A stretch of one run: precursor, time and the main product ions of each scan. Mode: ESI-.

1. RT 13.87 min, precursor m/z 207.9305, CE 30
mz,intensity
50.1859,83
51.5147,77
53.8896,79
57.1431,73
62.3277,92
63.4027,86
78.6669,78
80.5306,76
87.9243,78
90.4398,79
102.7765,85
148.5762,100
156.5635,76
165.6483,91

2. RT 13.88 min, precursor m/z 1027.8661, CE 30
mz,intensity
81.9559,40
119.9638,45
138.1835,43
287.3408,56
302.8201,86
302.8403,100
743.2116,54

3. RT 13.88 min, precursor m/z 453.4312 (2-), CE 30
mz,intensity
211.2524,46
211.2684,100
214.6618,49
214.6718,42
285.1869,22
302.8368,40
315.1064,23
351.0651,23
384.3344,24
426.0346,22
435.9171,23
453.4305,50
621.1266,22
649.1478,23

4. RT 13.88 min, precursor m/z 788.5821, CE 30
mz,intensity
77.0967,16
78.9580,19
141.8447,18
152.9950,39
164.8886,20
187.1148,16
205.7564,17
281.2493,92
283.2641,100
302.8253,27
372.7547,19
448.2455,17
518.9561,18
702.2657,19

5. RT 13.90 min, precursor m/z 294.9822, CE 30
mz,intensity
99.1046,34
104.1402,32
171.9250,35
213.0239,37
213.0405,74
230.9859,100

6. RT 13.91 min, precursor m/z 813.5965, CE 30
mz,intensity
61.9591,30
71.9148,23
112.9845,100
148.8378,24
218.7903,21
287.9604,24
369.8393,28
404.4541,28
423.2105,24
431.4622,25
492.2952,24
577.9006,22
618.9886,23
779.6002,25

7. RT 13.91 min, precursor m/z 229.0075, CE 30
mz,intensity
62.0707,5
68.9946,10
112.9844,100
132.9905,7
144.9230,4
151.9743,4
170.2197,5
182.9878,34
185.9221,4
212.0420,5

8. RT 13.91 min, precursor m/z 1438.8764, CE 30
mz,intensity
290.0882,100
302.8200,98
302.8421,82
479.1242,30
488.4698,33
629.7837,32
707.7462,42
707.8091,46
781.2428,38

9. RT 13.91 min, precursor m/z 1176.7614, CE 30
mz,intensity
101.0233,50
116.9216,46
163.7986,49
208.1139,52
213.2575,52
252.1663,46
302.8208,100
302.8438,74
384.8756,50
430.2047,49
624.4692,58
687.3510,63
701.6761,59
784.6962,59

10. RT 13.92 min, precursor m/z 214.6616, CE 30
mz,intensity
83.0932,92
147.1360,100
162.2047,85
203.7719,92

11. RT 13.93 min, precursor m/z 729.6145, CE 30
mz,intensity
176.0627,35
227.0132,31
262.0909,29
302.8306,100
342.2439,32
416.4780,32
614.8743,34

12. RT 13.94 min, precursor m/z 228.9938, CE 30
mz,intensity
53.0502,4
57.9235,4
59.9024,5
68.9946,9
112.9845,100
132.9917,5
147.9425,5
182.9881,31
216.9068,5

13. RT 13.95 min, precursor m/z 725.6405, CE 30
mz,intensity
66.9279,57
79.9850,53
158.9871,54
173.0019,53
240.1398,55
242.0390,54
302.8206,100
302.8416,98
412.9950,48
519.1641,63
600.3951,54
642.5861,71
652.4204,58
707.8118,63

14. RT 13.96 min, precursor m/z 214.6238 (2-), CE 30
mz,intensity
50.4120,100
50.4883,80
51.5098,74
54.7148,83
62.5818,77
68.6347,76
102.9970,83
105.6224,76
108.4051,75
120.5268,80
126.7437,74
208.3912,75
220.3059,76
255.4567,72

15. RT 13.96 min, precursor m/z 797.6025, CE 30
mz,intensity
112.9846,100
150.9955,33
160.1013,33
270.8825,35
302.8284,70
458.7186,42
701.3987,38

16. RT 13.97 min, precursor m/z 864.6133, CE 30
mz,intensity
61.9603,22
103.8825,24
214.1987,100
302.8301,31
413.1227,22
441.5284,25
560.8577,23

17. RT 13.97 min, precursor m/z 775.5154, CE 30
mz,intensity
112.9847,80
128.1303,52
191.8937,60
215.0138,61
302.8336,100
464.4283,56
512.0675,53
519.7114,48

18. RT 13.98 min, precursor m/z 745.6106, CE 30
mz,intensity
62.0646,76
111.1482,55
155.8665,53
177.9441,48
178.9231,54
274.2988,66
302.8140,60
302.8357,100
312.1747,53
458.4370,57
568.9724,65
659.9686,64
684.7586,66

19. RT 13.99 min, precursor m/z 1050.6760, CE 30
mz,intensity
104.8927,35
201.0917,41
302.8183,61
302.8391,100
344.2004,39
344.2232,37
547.1413,37
1050.6833,79

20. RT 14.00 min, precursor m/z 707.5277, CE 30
mz,intensity
55.0441,78
90.8975,69
99.9439,78
293.3385,68
302.8354,98
311.9538,100
340.3383,71

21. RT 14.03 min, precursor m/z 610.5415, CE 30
mz,intensity
77.9671,52
186.9502,49
302.8301,100
456.2800,58

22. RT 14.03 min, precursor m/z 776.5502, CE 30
mz,intensity
66.9858,68
154.8634,70
157.8804,80
173.1528,77
201.9764,67
253.2158,73
296.3189,83
302.8360,100
327.8517,74
383.8522,64
455.4758,69
472.9180,87
570.0002,76
679.0485,93

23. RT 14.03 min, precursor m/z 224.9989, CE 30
mz,intensity
81.9639,17
111.0051,75
120.0301,18
130.9915,26
160.1098,17
164.8944,57
181.0078,33
192.8895,23
224.9989,100

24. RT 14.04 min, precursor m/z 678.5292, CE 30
mz,intensity
66.0487,34
75.9881,31
112.9844,100
125.1562,44
244.9514,36
302.8277,62
311.1115,34
386.9103,40
426.0538,41
442.2927,46
593.1596,43
634.3456,49

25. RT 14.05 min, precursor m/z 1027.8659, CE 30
mz,intensity
277.3382,56
302.8273,100
362.8701,61
376.9878,53
469.7816,54
656.1008,54

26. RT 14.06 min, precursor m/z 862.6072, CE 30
mz,intensity
76.8765,68
109.9508,68
115.8376,80
124.0793,73
155.1970,68
188.0126,69
188.0228,89
209.1870,82
302.8247,100
342.1588,79
429.8192,94
519.8055,77
608.6332,93
661.6464,84

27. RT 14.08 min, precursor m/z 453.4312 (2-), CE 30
mz,intensity
65.8020,31
77.1858,33
78.7215,34
86.1463,34
90.2666,32
95.4770,34
96.1177,34
133.6331,31
214.6613,100
278.4200,40
531.0017,39
778.1010,51

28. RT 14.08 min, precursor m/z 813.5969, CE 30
mz,intensity
68.0343,16
69.9032,16
112.9844,100
302.8286,81
461.2326,17
509.9478,17
541.3239,19

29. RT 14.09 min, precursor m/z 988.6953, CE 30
mz,intensity
165.8497,56
175.8426,53
221.0658,53
284.1088,55
296.2973,56
302.8224,100
302.8412,52
884.0822,55
942.1819,58

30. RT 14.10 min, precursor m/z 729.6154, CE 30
mz,intensity
121.9236,47
154.9680,58
162.8518,50
272.0541,52
302.8324,100
413.7371,54
437.6770,50
479.8558,52

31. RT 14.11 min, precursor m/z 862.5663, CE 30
mz,intensity
64.0740,51
131.1095,44
228.2213,47
302.8227,100
326.2218,50
331.2639,86
613.8694,56
638.7071,57

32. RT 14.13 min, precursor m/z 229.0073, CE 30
mz,intensity
56.0856,4
68.9946,12
112.9845,100
166.9110,4
182.9878,35
196.9150,5

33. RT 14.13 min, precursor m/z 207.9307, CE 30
mz,intensity
52.3434,80
59.1949,81
62.2635,83
63.7261,100
67.8357,77
71.6789,82
100.6938,74
163.6422,76
163.6511,73
188.7163,85

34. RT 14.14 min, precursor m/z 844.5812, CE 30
mz,intensity
102.8622,19
236.8069,18
237.8397,18
281.2484,38
293.2476,25
302.8205,23
302.8370,22
321.2789,20
335.8038,21
337.3098,100
370.3096,24
429.8444,19
469.4670,21
646.0817,22

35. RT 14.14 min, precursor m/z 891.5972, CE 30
mz,intensity
62.0825,32
65.9256,19
78.9443,18
171.1098,17
302.8318,100
330.2866,19
345.7859,21
400.3052,22

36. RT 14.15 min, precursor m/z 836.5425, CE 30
mz,intensity
161.8002,31
274.1499,32
283.2656,68
302.8344,100
305.2478,49
437.2018,38
471.9152,35
702.4950,39

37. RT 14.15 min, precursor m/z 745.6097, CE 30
mz,intensity
167.8290,71
172.9445,65
191.1752,58
210.2491,63
229.8205,77
281.2485,100
302.8199,94
302.8379,100
594.0712,74
594.3340,78

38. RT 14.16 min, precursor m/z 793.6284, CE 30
mz,intensity
68.9946,27
112.9844,37
152.8308,18
171.1530,16
213.0309,21
213.0440,100
213.0542,21
230.9454,17
302.8299,23
331.2643,25
379.7037,18
598.1530,21
613.7971,18
694.0667,20

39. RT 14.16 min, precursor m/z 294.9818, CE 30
mz,intensity
79.9936,32
114.1026,31
158.9779,60
191.1079,42
213.0339,97
230.9858,100
284.7572,32

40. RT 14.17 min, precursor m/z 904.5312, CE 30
mz,intensity
64.8878,22
145.8707,21
302.8266,100
311.8941,22
518.0921,23
608.7181,23
645.1603,25
701.5620,35
725.8115,24
740.3313,28
789.0823,26
880.3829,25

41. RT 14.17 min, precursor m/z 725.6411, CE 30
mz,intensity
52.9752,48
142.0377,64
216.2708,48
252.7298,53
302.8159,55
302.8383,100
439.4798,53
458.9436,51
635.5945,64

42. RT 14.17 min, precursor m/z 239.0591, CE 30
mz,intensity
57.0439,16
79.9814,15
194.8079,15
195.1382,37
214.1873,28
214.2031,16
223.0277,100
236.7583,17

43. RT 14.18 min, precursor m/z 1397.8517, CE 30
mz,intensity
101.0237,41
113.0231,94
156.1888,35
161.0446,58
173.0678,40
208.8620,40
253.9649,39
302.8166,83
302.8434,100
352.3342,42
397.2662,45
401.1427,46
579.5230,42
754.0620,43

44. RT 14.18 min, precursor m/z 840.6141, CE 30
mz,intensity
74.0482,29
74.0841,28
302.8117,36
302.8361,100
303.2328,44
378.4572,37
386.9344,35

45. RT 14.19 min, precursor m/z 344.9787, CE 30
mz,intensity
64.8844,23
215.8731,22
258.9039,21
280.9831,54
302.8192,81
302.8398,100
331.3645,24

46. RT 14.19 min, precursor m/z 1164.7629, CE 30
mz,intensity
89.0232,25
156.9162,25
171.8385,25
302.8253,100
302.8474,33
431.4854,24
447.3409,25
463.8116,22
508.4993,24
603.0316,24
647.9315,22
783.8552,27
865.1796,24
1017.5876,24

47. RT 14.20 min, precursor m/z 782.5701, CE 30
mz,intensity
302.8278,100
402.8475,26
534.9782,22
576.1164,24
608.5562,23
627.8898,23
702.1719,33
751.4191,27

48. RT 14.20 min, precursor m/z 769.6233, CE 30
mz,intensity
78.9580,7
140.0109,9
168.0422,9
196.0372,6
261.2585,3
283.2643,49
284.2673,32
302.8195,4
302.8416,5
305.2485,100
306.2519,76
534.6436,3
769.6252,6

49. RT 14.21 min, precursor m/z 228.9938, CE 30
mz,intensity
61.0365,4
68.9945,12
87.0607,6
112.9844,100
120.8626,4
182.9880,37

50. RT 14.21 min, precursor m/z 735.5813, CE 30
mz,intensity
51.9124,28
114.9158,33
118.0159,28
170.7933,29
302.8303,100

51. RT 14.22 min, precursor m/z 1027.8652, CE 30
mz,intensity
72.0850,23
97.8974,23
131.8541,34
217.0054,27
302.8248,100
372.3872,26
400.4632,27
482.7579,28
491.5352,30
494.7065,27
701.4931,32
705.9290,26
710.7547,27
851.0242,28

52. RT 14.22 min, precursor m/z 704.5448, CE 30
mz,intensity
112.9843,100
302.8224,63
302.8427,36
355.9516,43
355.9955,36
609.9953,40

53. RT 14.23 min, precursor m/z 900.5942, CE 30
mz,intensity
90.9716,40
112.9844,93
147.1916,41
179.8072,40
181.7871,34
184.9445,38
198.8394,36
302.8213,100
302.8414,64
402.8723,42
699.2183,48
702.1863,48
882.5150,43
888.9613,46

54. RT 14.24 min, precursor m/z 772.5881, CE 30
mz,intensity
64.9040,6
71.9372,6
136.8349,6
205.0848,6
255.2328,100
276.2967,6
288.8859,6
302.8330,25
309.2803,44
475.7149,7

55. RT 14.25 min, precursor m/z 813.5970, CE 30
mz,intensity
61.0522,20
112.9843,100
178.0962,23
302.8262,82
400.0524,22
639.1195,23
640.1622,26

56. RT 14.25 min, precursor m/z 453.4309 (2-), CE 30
mz,intensity
70.4544,21
152.2849,21
164.1889,19
211.2560,100
211.2726,47
214.6512,35
214.6608,27
274.2029,20
302.8293,31
395.6909,19
420.2949,21
460.5463,20
590.6376,19
898.7173,19

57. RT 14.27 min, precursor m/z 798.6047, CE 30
mz,intensity
62.0888,48
62.0905,34
112.9843,31
138.9094,31
227.0339,33
281.2484,73
302.8226,100
302.8435,67
309.2794,41
420.5033,32
496.6018,30
507.8294,36
689.8234,34
702.8353,53

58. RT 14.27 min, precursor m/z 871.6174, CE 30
mz,intensity
109.1084,9
117.9021,10
180.8442,11
211.0874,100
211.0995,14
219.0178,9
296.7927,10
302.8182,10
302.8351,21
373.2166,11
390.6775,9
483.9092,12
499.7648,10

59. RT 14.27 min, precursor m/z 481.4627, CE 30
mz,intensity
55.8910,15
59.9149,12
122.9180,13
163.0258,13
178.9837,14
207.8752,13
211.0628,26
211.0776,100
211.0922,17
298.2969,15
302.8300,32
311.9947,14
347.2018,13
432.4334,17

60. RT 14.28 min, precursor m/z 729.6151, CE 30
mz,intensity
61.9580,72
108.9720,63
124.9179,63
277.2908,71
302.8347,100
356.0609,58
364.8473,66
444.7271,75
582.1742,67

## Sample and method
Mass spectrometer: Thermo Q Exactive HF-X Orbitrap
Sample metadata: run type: pooled QC; method: data-dependent MS2, negative mode; chromatography: Reversed phase; Thermo Accucore C30 (150 x 2.1mm,2.6um); material: Hep3B Cells
Study: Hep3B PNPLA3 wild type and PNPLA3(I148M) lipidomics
